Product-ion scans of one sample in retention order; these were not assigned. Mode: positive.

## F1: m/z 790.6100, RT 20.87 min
<mz_array>124.9997 127.0037 184.0731 185.0767 186.0775 187.0810 188.0818</mz_array>
<intensity_array>4 1 100 42 38 8 1</intensity_array>

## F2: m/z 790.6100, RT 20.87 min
<mz_array>184.0260 185.0539 186.0240 186.9910 188.0983 504.4072 526.4566 731.4385</mz_array>
<intensity_array>100 44 37 8 2 1 1 1</intensity_array>

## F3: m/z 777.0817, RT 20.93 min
<mz_array>124.9992 184.0730 185.0763 186.0779 228.9333 237.0791 261.8879 437.8130 646.0837 725.2858</mz_array>
<intensity_array>2 100 25 10 1 2 1 1 2 1</intensity_array>

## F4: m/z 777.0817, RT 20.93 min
<mz_array>183.9801 184.9752 186.0342 237.0351 238.0837 238.9899 387.1789 390.2456 506.0564 758.5557</mz_array>
<intensity_array>100 21 10 20 11 9 22 64 7 17</intensity_array>

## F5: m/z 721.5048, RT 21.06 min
<mz_array>184.0546 242.9980 280.2971 281.1842 580.6973 596.4708 597.5282 661.3497 663.4377 685.7709</mz_array>
<intensity_array>100 6 27 13 11 15 27 21 11 7</intensity_array>

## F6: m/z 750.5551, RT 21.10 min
<mz_array>124.9992 146.9815 184.0729 185.0766 186.0775 361.2733 387.2897 604.5378 625.5125 626.5179</mz_array>
<intensity_array>2 21 100 22 8 5 2 7 4 9</intensity_array>

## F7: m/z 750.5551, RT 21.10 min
<mz_array>183.9780 184.9723 361.2018 364.2232 390.1708 392.3064 625.4446 626.4446 663.4882 732.3810</mz_array>
<intensity_array>57 13 8 7 27 13 70 100 7 9</intensity_array>

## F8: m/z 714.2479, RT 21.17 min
<mz_array>206.9680 236.9698 310.9951 354.9761 371.0022 378.1516 384.9797 444.9985 459.0485 533.0001</mz_array>
<intensity_array>6 100 15 7 11 3 6 5 5 3</intensity_array>

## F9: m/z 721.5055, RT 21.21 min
<mz_array>124.9997 184.0730 185.0766 186.0774 187.0813</mz_array>
<intensity_array>3 100 26 15 1</intensity_array>

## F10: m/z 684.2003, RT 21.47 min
<mz_array>149.0448 221.0843 225.0428 281.0511 285.0097 341.0175 355.0699 359.0285 400.9843 429.0884</mz_array>
<intensity_array>27 45 26 17 16 100 67 69 16 41</intensity_array>

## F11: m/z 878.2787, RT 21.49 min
<mz_array>207.0704 237.0882 311.1199 355.0551 371.0623 385.1137 533.1527 607.1420 828.3023 829.1839</mz_array>
<intensity_array>1 22 3 2 1 1 2 7 15 100</intensity_array>

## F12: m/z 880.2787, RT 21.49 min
<mz_array>163.0604 207.0684 223.0637 237.0793 238.0799 239.0758 281.0508 311.0977 312.0989 313.0954</mz_array>
<intensity_array>5 3 5 100 27 23 1 6 2 3</intensity_array>

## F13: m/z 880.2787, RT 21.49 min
<mz_array>237.0003 237.9982 238.9765 311.0216 607.0684 608.0952 609.0719 828.9294 830.2438 831.1180</mz_array>
<intensity_array>15 5 4 2 1 2 4 2 18 100</intensity_array>

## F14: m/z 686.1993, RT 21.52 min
<mz_array>149.0447 221.0842 225.0427 341.0172 342.0179 343.0150 355.0696 357.0671 359.0283 361.0256</mz_array>
<intensity_array>56 68 44 99 55 100 56 60 65 74</intensity_array>

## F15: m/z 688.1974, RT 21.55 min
<mz_array>149.0448 221.0844 223.0805 341.0165 342.0176 343.0147 344.0151 345.0133 357.0673 361.0255</mz_array>
<intensity_array>40 42 34 32 32 100 36 41 55 75</intensity_array>

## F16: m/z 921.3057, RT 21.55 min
<mz_array>416.2656 776.6071 800.5950 808.6066 835.6658 836.7822 892.8134 899.2657 902.8244 903.6459</mz_array>
<intensity_array>7 6 6 16 100 50 10 11 8 15</intensity_array>

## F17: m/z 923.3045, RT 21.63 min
<mz_array>518.4648 583.4010 769.6941 828.6714 829.5770 838.7116 847.6519 862.8730 875.8647 905.7762</mz_array>
<intensity_array>63 39 35 100 52 99 33 43 44 59</intensity_array>

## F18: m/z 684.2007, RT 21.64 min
<mz_array>149.0447 221.0842 225.0427 281.0510 285.0095 341.0173 355.0696 359.0283 400.9842 429.0880</mz_array>
<intensity_array>28 45 27 18 16 100 69 68 16 43</intensity_array>

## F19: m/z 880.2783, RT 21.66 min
<mz_array>163.0600 207.0695 223.0641 225.0434 237.0789 238.0794 239.0753 311.0966 312.0966 313.0948</mz_array>
<intensity_array>4 3 4 1 100 25 23 4 2 3</intensity_array>

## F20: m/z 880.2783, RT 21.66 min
<mz_array>236.9972 238.0173 239.0072 311.1031 313.0230 609.0876 682.9284 829.0324 830.2531 831.0961</mz_array>
<intensity_array>17 6 5 2 2 5 1 1 15 100</intensity_array>

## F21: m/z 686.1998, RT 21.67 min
<mz_array>149.0445 221.0838 341.0174 342.0179 343.0148 355.0688 357.0670 359.0281 361.0253 431.0857</mz_array>
<intensity_array>54 66 91 48 100 60 67 60 70 53</intensity_array>

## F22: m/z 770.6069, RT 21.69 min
<mz_array>184.0275 184.8086 502.3524 508.3354 629.5209 630.1588 710.5425 711.5417</mz_array>
<intensity_array>100 1 11 2 98 1 4 1</intensity_array>

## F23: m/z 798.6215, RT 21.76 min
<mz_array>183.9574 184.9425 185.9458 511.3905</mz_array>
<intensity_array>100 18 4 1</intensity_array>

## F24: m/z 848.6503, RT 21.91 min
<mz_array>184.0402 237.0257 281.0834 355.0366 429.1150 503.0998 562.3086 789.4687 799.2517 848.6596</mz_array>
<intensity_array>100 12 2 12 2 3 3 6 2 6</intensity_array>

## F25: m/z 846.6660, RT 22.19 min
<mz_array>184.0123 661.5864 663.4709 787.6135 788.6383 797.2478 807.8279 816.4598 817.1763 828.9207</mz_array>
<intensity_array>5 8 4 37 100 11 2 14 4 7</intensity_array>

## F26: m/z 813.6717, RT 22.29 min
<mz_array>184.0077 185.0341 186.0103 736.3676 753.5920 754.5069 783.0433 794.5904 795.6477</mz_array>
<intensity_array>100 27 7 1 2 1 1 9 17</intensity_array>

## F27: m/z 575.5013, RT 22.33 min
<mz_array>149.0408 163.1714 239.1967 245.2174 263.1869 313.2728 319.2459 339.3280 501.4232 575.4969</mz_array>
<intensity_array>12 14 28 36 65 86 100 11 18 60</intensity_array>

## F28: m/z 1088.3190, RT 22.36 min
<mz_array>355.0912 356.0936 357.0735 429.1467 430.0939 431.1085 503.1445 1038.5240 1039.2644 1053.1493</mz_array>
<intensity_array>63 37 48 27 35 53 40 47 97 100</intensity_array>

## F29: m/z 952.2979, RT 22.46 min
<mz_array>237.0108 311.0482 354.9952 385.0079 459.0553 533.1140 607.0813 681.0710 902.2490 903.1398</mz_array>
<intensity_array>20 3 1 1 1 1 4 9 14 100</intensity_array>

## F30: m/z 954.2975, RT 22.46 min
<mz_array>163.0603 207.0685 223.0636 237.0792 238.0797 239.0756 281.0510 311.0976 312.0991 313.0955</mz_array>
<intensity_array>4 3 5 100 25 20 2 5 2 2</intensity_array>

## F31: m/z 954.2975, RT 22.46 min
<mz_array>237.0470 238.0566 239.0639 311.0735 609.1497 682.2028 683.1485 903.7054 904.5098 905.1924</mz_array>
<intensity_array>15 5 3 2 2 2 6 10 25 100</intensity_array>

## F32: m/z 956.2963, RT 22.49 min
<mz_array>163.0601 207.0681 223.0635 237.0792 238.0798 239.0757 240.0770 241.0728 311.0961 313.0954</mz_array>
<intensity_array>4 3 5 100 43 46 8 3 3 4</intensity_array>

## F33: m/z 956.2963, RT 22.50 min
<mz_array>237.0472 238.1064 239.0591 609.2029 683.1912 684.2209 685.1193 905.2177 906.5049 907.2296</mz_array>
<intensity_array>10 4 5 1 3 2 4 4 28 100</intensity_array>

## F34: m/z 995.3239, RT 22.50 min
<mz_array>365.4198 732.4277 741.4713 834.5821 836.4749 907.8683 930.5553 934.2464 935.9332 976.8045</mz_array>
<intensity_array>71 69 41 48 31 42 29 45 21 100</intensity_array>

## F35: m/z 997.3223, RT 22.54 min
<mz_array>354.9579 577.9141 605.6166 846.4376 854.5197 909.9503 912.6557 935.8500 936.8762 954.6194</mz_array>
<intensity_array>28 42 52 35 33 34 100 33 38 27</intensity_array>

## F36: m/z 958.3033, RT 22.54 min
<mz_array>237.0389 238.0855 239.0479 240.0414 685.2038 686.1586 687.2404 907.5577 908.4198 909.2054</mz_array>
<intensity_array>6 5 7 2 4 2 2 8 29 100</intensity_array>

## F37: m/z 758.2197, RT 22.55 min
<mz_array>149.0447 221.0842 225.0427 281.0509 299.0613 341.0174 355.0696 359.0283 415.0365 429.0880</mz_array>
<intensity_array>60 50 28 100 66 72 47 49 58 19</intensity_array>

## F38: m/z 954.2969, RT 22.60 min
<mz_array>149.0447 163.0600 207.0683 223.0629 237.0790 238.0796 239.0754 281.0509 311.0975 313.0944</mz_array>
<intensity_array>1 4 4 5 100 22 18 2 5 2</intensity_array>

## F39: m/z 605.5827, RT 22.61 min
<mz_array>299.1895 300.2614 345.3149 346.2611 569.5089 570.4838 586.5267 588.4197</mz_array>
<intensity_array>79 3 3 69 5 85 2 100</intensity_array>

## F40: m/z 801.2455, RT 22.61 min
<mz_array>183.9682 184.9562 782.5693 783.5947</mz_array>
<intensity_array>100 15 24 2</intensity_array>

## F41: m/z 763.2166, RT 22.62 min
<mz_array>146.9817 149.0446 184.0730 281.0507 283.0478 284.0478 301.0583 343.0147 638.5836 639.5871</mz_array>
<intensity_array>16 15 87 11 16 10 10 13 100 31</intensity_array>

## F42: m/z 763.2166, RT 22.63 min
<mz_array>280.9871 281.9813 282.9742 283.9778 432.0103 506.0284 507.0297 508.0237 638.5173 639.5310</mz_array>
<intensity_array>19 20 33 21 18 31 25 24 100 46</intensity_array>

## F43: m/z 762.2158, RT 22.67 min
<mz_array>184.0607 281.0732 282.1131 283.0789 284.0814 431.1156 505.1229 506.1331 507.1119 638.6160</mz_array>
<intensity_array>49 63 55 99 38 58 100 71 92 92</intensity_array>

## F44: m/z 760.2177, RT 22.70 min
<mz_array>149.0446 184.0729 221.0841 281.0507 282.0511 283.0477 299.0611 341.0171 343.0153 417.0336</mz_array>
<intensity_array>78 40 58 100 38 42 61 54 45 44</intensity_array>

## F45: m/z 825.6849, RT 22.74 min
<mz_array>184.0136 185.0248 641.6404 642.5509 765.5424 766.5168 795.4766 796.3529 807.6382</mz_array>
<intensity_array>100 2 1 3 7 13 1 3 23</intensity_array>

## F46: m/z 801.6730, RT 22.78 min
<mz_array>184.0115 185.0227 185.9884 724.6188 741.6042 771.2457 782.6216 783.6597 792.6681</mz_array>
<intensity_array>100 19 6 1 2 2 10 16 1</intensity_array>

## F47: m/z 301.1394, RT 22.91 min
<mz_array>111.0140 121.9879 123.0132 165.0990 205.2357 240.2390 241.1206 245.0357 266.3087 283.1643</mz_array>
<intensity_array>8 7 7 7 6 100 20 10 13 30</intensity_array>

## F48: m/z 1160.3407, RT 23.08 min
<mz_array>810.7367 812.6080 813.6571 838.4503 984.4138 1099.5194 1101.5496 1126.4993 1142.9982 1144.0072</mz_array>
<intensity_array>40 100 54 30 39 43 40 36 51 53</intensity_array>

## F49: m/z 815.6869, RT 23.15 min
<mz_array>184.0442 185.0264 186.0318 796.2344 797.6628</mz_array>
<intensity_array>100 26 8 1 29</intensity_array>

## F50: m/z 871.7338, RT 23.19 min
<mz_array>268.1087 269.0564 688.3791 689.4517 787.5820 811.7309 812.5892 813.5028 825.4647 853.7941</mz_array>
<intensity_array>31 19 100 21 26 31 60 58 52 41</intensity_array>

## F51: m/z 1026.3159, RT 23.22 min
<mz_array>236.9893 310.9808 355.0401 533.0067 607.0874 681.1128 755.0554 975.2362 976.5356 977.1494</mz_array>
<intensity_array>15 2 2 1 2 5 8 1 25 100</intensity_array>

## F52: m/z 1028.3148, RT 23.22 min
<mz_array>149.0456 163.0602 207.0676 223.0641 225.0465 237.0791 238.0794 239.0755 311.0978 312.1009</mz_array>
<intensity_array>2 3 3 7 2 100 22 16 4 1</intensity_array>

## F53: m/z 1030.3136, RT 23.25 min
<mz_array>163.0609 207.0677 223.0629 237.0788 238.0796 239.0751 240.0784 312.0989 313.0950 716.2688</mz_array>
<intensity_array>4 4 7 100 36 42 7 4 3 3</intensity_array>

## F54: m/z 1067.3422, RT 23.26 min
<mz_array>900.6570 950.1977 955.4752 956.5143 1011.8324 1012.6301 1013.7283 1015.8741 1049.7241 1050.9580</mz_array>
<intensity_array>4 6 15 31 40 100 4 2 3 2</intensity_array>

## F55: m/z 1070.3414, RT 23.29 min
<mz_array>607.5194 697.1898 727.7827 769.7638 789.6899 993.3490 1008.8604 1013.8072 1014.6931 1051.9144</mz_array>
<intensity_array>18 23 27 28 29 17 26 100 54 65</intensity_array>

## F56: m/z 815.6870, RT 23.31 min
<mz_array>184.0111 185.0481 186.0588 513.5076 796.9954 797.7673 806.3887</mz_array>
<intensity_array>100 29 7 1 2 27 1</intensity_array>

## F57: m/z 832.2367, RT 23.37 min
<mz_array>149.0448 221.0843 225.0428 281.0511 285.0096 299.0615 341.0176 355.0698 359.0285 415.0367</mz_array>
<intensity_array>30 48 16 47 19 31 27 100 18 25</intensity_array>

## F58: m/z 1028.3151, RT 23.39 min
<mz_array>141.9322 163.0614 207.0693 223.0644 237.0790 238.0791 239.0756 311.0977 866.9603 1009.4417</mz_array>
<intensity_array>3 3 5 6 100 22 21 4 3 3</intensity_array>

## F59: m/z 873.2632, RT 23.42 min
<mz_array>397.2686 614.9534 689.5779 812.7039 813.5361 814.5347 841.1396 843.5731 854.8221 855.9366</mz_array>
<intensity_array>11 8 13 11 100 57 13 24 40 26</intensity_array>

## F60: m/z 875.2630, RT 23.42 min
<mz_array>615.4315 631.5002 692.2642 700.7690 815.5964 816.7269 835.6163 836.8213 845.7767 857.9839</mz_array>
<intensity_array>7 15 17 8 100 52 49 19 7 11</intensity_array>

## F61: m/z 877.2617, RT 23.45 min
<mz_array>184.0043 641.5336 646.5286 694.6230 800.5737 817.7142 818.6425 831.6208 847.2004 859.5746</mz_array>
<intensity_array>100 6 9 11 14 18 32 9 10 13</intensity_array>

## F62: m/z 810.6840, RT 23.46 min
<mz_array>124.9995 146.9816 184.0730 278.2833 586.5904 605.6066 626.5833 627.5868 750.5766 751.5804</mz_array>
<intensity_array>2 20 53 2 2 3 80 100 34 49</intensity_array>

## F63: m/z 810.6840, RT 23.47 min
<mz_array>184.0349 626.6217 627.5823 629.6622 630.7105 648.6542 750.6044 751.5722 792.6268 810.6720</mz_array>
<intensity_array>2 4 3 1 6 1 100 73 17 2</intensity_array>

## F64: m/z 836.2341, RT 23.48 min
<mz_array>146.9816 149.0446 221.0844 355.0696 356.0700 357.0671 652.6002 653.6034 776.5934 777.5954</mz_array>
<intensity_array>12 6 7 6 5 14 100 30 41 12</intensity_array>

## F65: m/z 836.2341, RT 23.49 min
<mz_array>280.9957 355.0386 356.0582 357.0291 358.0207 359.0413 652.5349 653.5709 776.5459 777.5773</mz_array>
<intensity_array>2 6 5 11 5 3 5 3 100 50</intensity_array>

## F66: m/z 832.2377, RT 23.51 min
<mz_array>149.0446 221.0840 225.0426 281.0508 285.0093 299.0612 341.0172 355.0693 359.0278 415.0362</mz_array>
<intensity_array>31 47 17 46 20 32 27 100 19 26</intensity_array>

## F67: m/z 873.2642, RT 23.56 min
<mz_array>309.3199 667.5654 690.5720 812.8629 813.6230 814.6682 826.8240 837.6669 854.9340 855.9270</mz_array>
<intensity_array>23 17 37 45 100 75 46 19 69 25</intensity_array>

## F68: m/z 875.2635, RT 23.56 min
<mz_array>91.0854 97.1144 184.0730 322.8464 339.2304 343.0144 485.2053 692.6345</mz_array>
<intensity_array>6 6 100 6 5 6 6 7</intensity_array>

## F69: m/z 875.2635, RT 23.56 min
<mz_array>184.0379 542.4088 691.6190 692.5229 815.5763 816.6634 838.6654 843.6306 845.3227 856.6761</mz_array>
<intensity_array>39 24 19 33 82 100 20 19 42 35</intensity_array>

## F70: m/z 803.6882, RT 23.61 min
<mz_array>183.9896 184.9838 185.9862 198.1165 678.6389 743.7160 784.6579 785.6254</mz_array>
<intensity_array>100 24 7 2 1 1 11 19</intensity_array>

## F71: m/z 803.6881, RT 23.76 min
<mz_array>183.9929 185.0102 185.9856 784.5864 785.5947</mz_array>
<intensity_array>100 21 6 11 17</intensity_array>

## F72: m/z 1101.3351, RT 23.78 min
<mz_array>149.0445 163.0605 207.0687 223.0637 225.0434 237.0791 238.0797 239.0757 281.0511 311.0977</mz_array>
<intensity_array>2 5 4 9 3 100 21 17 2 6</intensity_array>

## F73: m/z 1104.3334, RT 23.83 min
<mz_array>163.0604 207.0682 223.0632 225.0556 237.0789 238.0796 239.0755 240.0764 311.0971 313.0938</mz_array>
<intensity_array>5 4 9 4 100 40 41 5 4 4</intensity_array>

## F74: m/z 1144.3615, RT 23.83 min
<mz_array>315.3571 341.0211 658.6935 765.5392 823.6978 824.5775 957.9319 969.6852 1030.7150 1067.1979</mz_array>
<intensity_array>15 21 12 28 72 100 12 38 13 21</intensity_array>

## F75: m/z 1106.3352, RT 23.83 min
<mz_array>209.0668 223.0639 225.0425 237.0791 238.0795 239.0757 240.0771 241.0722 1090.2827 1091.2695</mz_array>
<intensity_array>4 8 4 100 53 65 19 7 6 7</intensity_array>

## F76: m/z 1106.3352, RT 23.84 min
<mz_array>237.1525 238.0657 239.0463 833.2363 834.3395 835.2443 1043.1608 1055.5195 1056.6700 1057.2863</mz_array>
<intensity_array>3 2 3 4 2 3 2 6 36 100</intensity_array>

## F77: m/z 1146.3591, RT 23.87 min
<mz_array>640.7103 765.7064 823.6019 825.4589 1061.9620 1069.2870 1086.3518 1095.7317 1128.7281 1136.9706</mz_array>
<intensity_array>38 29 64 68 38 39 100 38 36 52</intensity_array>

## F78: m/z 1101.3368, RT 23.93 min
<mz_array>149.0447 163.0608 207.0320 207.0684 223.0630 225.0442 237.0791 238.0800 239.0753 311.0970</mz_array>
<intensity_array>3 5 3 3 7 3 100 22 15 5</intensity_array>

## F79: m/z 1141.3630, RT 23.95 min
<mz_array>439.2808 736.7075 750.9131 808.6074 821.6738 874.9282 893.6973 1025.1831 1107.7821 1124.1031</mz_array>
<intensity_array>51 67 45 59 100 38 62 35 42 34</intensity_array>

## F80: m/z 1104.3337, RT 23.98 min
<mz_array>163.0612 223.0639 225.0578 237.0793 238.0795 239.0758 240.0755 268.0328 289.1939 311.0983</mz_array>
<intensity_array>6 7 4 100 33 32 6 3 3 5</intensity_array>

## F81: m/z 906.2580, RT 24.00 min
<mz_array>149.0447 221.0842 225.0428 281.0508 285.0094 299.0612 341.0173 355.0695 359.0282 429.0881</mz_array>
<intensity_array>45 73 38 57 27 35 88 100 61 35</intensity_array>

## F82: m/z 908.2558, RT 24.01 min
<mz_array>149.0446 221.0841 225.0425 281.0510 341.0171 343.0154 355.0694 356.0701 357.0670 359.0281</mz_array>
<intensity_array>63 93 46 53 77 38 100 44 47 53</intensity_array>

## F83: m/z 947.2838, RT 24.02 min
<mz_array>715.5844 861.5802 865.8395 884.8412 887.8094 911.7012 916.2166 928.8359 929.6650 930.4720</mz_array>
<intensity_array>42 41 52 40 46 100 49 44 49 54</intensity_array>

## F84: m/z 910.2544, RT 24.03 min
<mz_array>149.0447 221.0842 281.0506 283.0481 341.0170 343.0151 355.0689 356.0703 357.0677 361.0250</mz_array>
<intensity_array>82 100 52 49 60 78 68 56 100 53</intensity_array>

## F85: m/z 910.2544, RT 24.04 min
<mz_array>343.0336 355.0443 356.0701 357.1347 359.0387 429.0723 430.1011 431.0811 432.0954 433.0693</mz_array>
<intensity_array>26 27 31 44 17 36 48 100 51 38</intensity_array>

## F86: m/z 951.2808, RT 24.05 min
<mz_array>476.0875 478.4564 541.6020 548.4100 573.4616 851.9941 866.6268 891.0667 932.6856 933.7917</mz_array>
<intensity_array>21 22 25 43 22 34 51 66 33 100</intensity_array>

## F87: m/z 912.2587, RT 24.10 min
<mz_array>342.9484 357.0186 358.0194 359.0490 430.0477 431.0406 432.0302 433.0273 434.0113 826.6599</mz_array>
<intensity_array>27 57 38 31 39 96 79 100 34 28</intensity_array>

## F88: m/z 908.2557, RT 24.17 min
<mz_array>149.0446 221.0840 281.0508 299.0608 341.0170 343.0158 355.0696 356.0697 357.0677 359.0280</mz_array>
<intensity_array>78 89 64 47 91 45 100 48 47 52</intensity_array>

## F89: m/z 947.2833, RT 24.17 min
<mz_array>599.5904 861.1708 864.7473 887.5679 901.8464 911.4872 914.5901 916.7919 928.6909 929.7571</mz_array>
<intensity_array>32 24 41 49 27 35 29 88 100 54</intensity_array>

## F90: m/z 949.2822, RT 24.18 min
<mz_array>385.2924 805.5594 865.5751 889.9272 910.4795 919.5711 930.7971 931.8698 932.8128 939.2905</mz_array>
<intensity_array>76 53 100 61 58 91 62 54 91 64</intensity_array>

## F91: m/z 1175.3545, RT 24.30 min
<mz_array>103.0658 194.0920 217.9913 227.7484 237.0790 238.0801 239.0753 526.8058 788.0514 945.3254</mz_array>
<intensity_array>5 6 6 8 100 19 13 6 6 8</intensity_array>

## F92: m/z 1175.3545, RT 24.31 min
<mz_array>207.0693 223.0635 237.0789 238.0786 290.8822 311.1001 556.9695 587.7811 670.2979 1035.3241</mz_array>
<intensity_array>5 12 100 22 4 4 4 4 4 4</intensity_array>

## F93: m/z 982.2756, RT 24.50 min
<mz_array>149.0446 221.0842 225.0426 281.0509 282.0512 299.0613 341.0172 343.0156 355.0697 359.0282</mz_array>
<intensity_array>86 93 61 100 34 66 79 37 67 55</intensity_array>

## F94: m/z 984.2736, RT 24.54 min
<mz_array>280.9759 282.9753 357.0706 429.0035 430.0171 431.0015 504.0654 505.0377 506.1030 507.0319</mz_array>
<intensity_array>73 53 47 55 56 100 48 86 51 41</intensity_array>

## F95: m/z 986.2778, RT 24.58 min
<mz_array>280.9730 282.9571 284.0025 357.0759 431.0164 432.0537 433.0477 505.0441 506.0543 507.0295</mz_array>
<intensity_array>53 79 51 57 100 92 90 74 74 71</intensity_array>

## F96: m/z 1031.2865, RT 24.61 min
<mz_array>725.4452 750.4878 930.9220 941.4821 971.7914 974.9200 983.8321 999.6004 1013.6973 1014.5728</mz_array>
<intensity_array>78 98 39 45 52 41 44 100 66 50</intensity_array>

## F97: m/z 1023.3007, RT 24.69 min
<mz_array>592.2650 597.1664 763.5621 910.5657 935.8688 962.1496 963.6660 986.7571 1004.9266 1005.6958</mz_array>
<intensity_array>25 17 20 36 25 45 100 29 62 50</intensity_array>

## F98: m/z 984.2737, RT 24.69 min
<mz_array>281.0092 281.9258 283.0193 357.0609 428.9985 430.0185 430.9950 504.9546 506.1017 507.0046</mz_array>
<intensity_array>82 33 51 40 45 33 100 73 32 44</intensity_array>

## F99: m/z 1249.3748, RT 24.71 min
<mz_array>150.8948 163.0601 207.0686 223.0640 237.0789 238.0794 239.0766 281.0517 311.0970 670.9639</mz_array>
<intensity_array>3 6 6 11 100 22 7 3 6 4</intensity_array>

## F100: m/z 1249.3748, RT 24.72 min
<mz_array>149.0451 207.0686 223.0637 237.0790 238.0795 304.2736 311.0962 532.9320 624.1892 991.5574</mz_array>
<intensity_array>4 4 12 100 19 3 5 3 3 3</intensity_array>

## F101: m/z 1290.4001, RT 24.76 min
<mz_array>580.2985 954.6627 955.8081 965.9206 1147.7657 1154.5023 1204.8868 1229.8745 1230.7710 1272.2346</mz_array>
<intensity_array>41 20 29 34 58 19 30 22 34 100</intensity_array>

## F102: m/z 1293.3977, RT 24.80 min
<mz_array>776.2993 1039.9335 1041.8057 1118.8846 1133.8256 1175.0327 1230.3329 1232.7574 1234.8024 1275.1141</mz_array>
<intensity_array>43 31 42 47 46 40 100 66 51 58</intensity_array>

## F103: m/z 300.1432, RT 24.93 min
<mz_array>142.8952 165.0708 180.2098 200.2355 240.1750 241.2953 244.9960 258.1082 282.1518 283.1236</mz_array>
<intensity_array>19 26 51 19 41 19 38 22 100 72</intensity_array>

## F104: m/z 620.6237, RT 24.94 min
<mz_array>250.2419 251.2574 264.2651 265.2801 266.2856 282.3217 589.5594 590.6060 601.6359 602.6367</mz_array>
<intensity_array>13 14 52 57 20 8 17 14 100 100</intensity_array>

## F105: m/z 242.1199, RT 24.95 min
<mz_array>112.0186 169.1888 182.1332 183.0152 183.8527 196.0627 197.2508 200.0446 224.0992 225.1816</mz_array>
<intensity_array>12 25 94 19 16 15 12 22 100 30</intensity_array>

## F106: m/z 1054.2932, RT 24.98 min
<mz_array>149.0447 221.0842 225.0426 281.0509 285.0094 299.0612 341.0172 355.0700 356.0699 359.0282</mz_array>
<intensity_array>81 100 51 97 39 67 70 97 46 45</intensity_array>

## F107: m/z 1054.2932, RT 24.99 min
<mz_array>149.0446 221.0841 225.0426 281.0509 285.0096 299.0613 341.0173 355.0695 359.0280 415.0365</mz_array>
<intensity_array>58 88 50 93 34 57 69 100 47 37</intensity_array>

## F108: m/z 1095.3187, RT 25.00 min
<mz_array>419.2778 597.6165 721.3917 813.5688 996.0063 1021.8017 1034.0641 1037.3872 1048.1238 1078.6282</mz_array>
<intensity_array>96 42 67 44 50 55 56 42 68 100</intensity_array>

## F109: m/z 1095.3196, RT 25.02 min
<mz_array>585.3417 867.6125 952.9661 1034.0334 1035.9175 1048.0627 1074.5839 1075.2963 1076.9966 1077.8591</mz_array>
<intensity_array>28 79 30 82 31 37 52 41 100 35</intensity_array>

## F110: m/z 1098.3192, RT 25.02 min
<mz_array>793.2188 979.9510 1010.9586 1037.8195 1038.9169 1049.8772 1075.1218 1077.9689 1079.7042 1080.8240</mz_array>
<intensity_array>47 55 49 47 47 52 49 30 100 95</intensity_array>

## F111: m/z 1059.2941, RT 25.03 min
<mz_array>149.0447 221.0840 223.0805 225.0426 281.0508 283.0482 301.0587 355.0696 356.0697 357.0672</mz_array>
<intensity_array>100 99 60 55 66 55 50 53 62 62</intensity_array>

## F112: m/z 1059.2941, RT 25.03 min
<mz_array>281.9444 282.9420 354.9570 355.9705 356.9636 357.9671 431.0001 431.9882 505.0287 506.0464</mz_array>
<intensity_array>36 43 71 70 100 62 40 35 41 35</intensity_array>

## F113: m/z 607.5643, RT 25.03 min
<mz_array>137.0943 151.1365 165.0385 249.1835 267.1664 323.3250 325.2628 495.2628 551.3901 607.5558</mz_array>
<intensity_array>5 5 3 10 45 4 3 3 19 100</intensity_array>

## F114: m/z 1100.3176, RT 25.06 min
<mz_array>586.7111 869.6287 966.1337 1037.5067 1040.3943 1041.0601 1051.3334 1074.8014 1081.9098 1082.9326</mz_array>
<intensity_array>21 21 21 16 30 29 26 17 100 44</intensity_array>

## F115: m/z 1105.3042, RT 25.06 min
<mz_array>129.0750 279.1464 287.3235 399.2086 427.0082 471.5603 633.0564 796.9686 837.9694 914.4123</mz_array>
<intensity_array>90 83 85 93 80 98 81 100 87 88</intensity_array>

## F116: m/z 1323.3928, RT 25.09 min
<mz_array>195.8840 207.0689 223.0640 237.0792 238.0808 239.0755 509.4775 709.2990 848.1915 1212.3123</mz_array>
<intensity_array>3 8 11 100 20 9 3 3 3 3</intensity_array>

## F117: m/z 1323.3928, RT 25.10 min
<mz_array>163.0603 223.0632 225.0423 237.0790 238.0803 262.7159 311.0948 731.1162 830.5353 1013.0794</mz_array>
<intensity_array>5 11 4 100 16 3 5 3 3 4</intensity_array>

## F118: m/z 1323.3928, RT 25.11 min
<mz_array>608.1924 756.2089 829.1237 830.1203 977.5790 978.3348 1051.0272 1052.2881 1273.0286 1274.2202</mz_array>
<intensity_array>1 1 2 1 2 2 3 10 10 100</intensity_array>

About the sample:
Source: Homo sapiens
Instrument: LTQ Velos ETD
Study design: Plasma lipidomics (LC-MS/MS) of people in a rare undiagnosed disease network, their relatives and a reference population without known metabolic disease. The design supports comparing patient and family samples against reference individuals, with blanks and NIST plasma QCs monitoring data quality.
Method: LC-MS/MS lipidomics positive mode
Clinical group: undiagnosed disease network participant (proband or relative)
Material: blood plasma
Study: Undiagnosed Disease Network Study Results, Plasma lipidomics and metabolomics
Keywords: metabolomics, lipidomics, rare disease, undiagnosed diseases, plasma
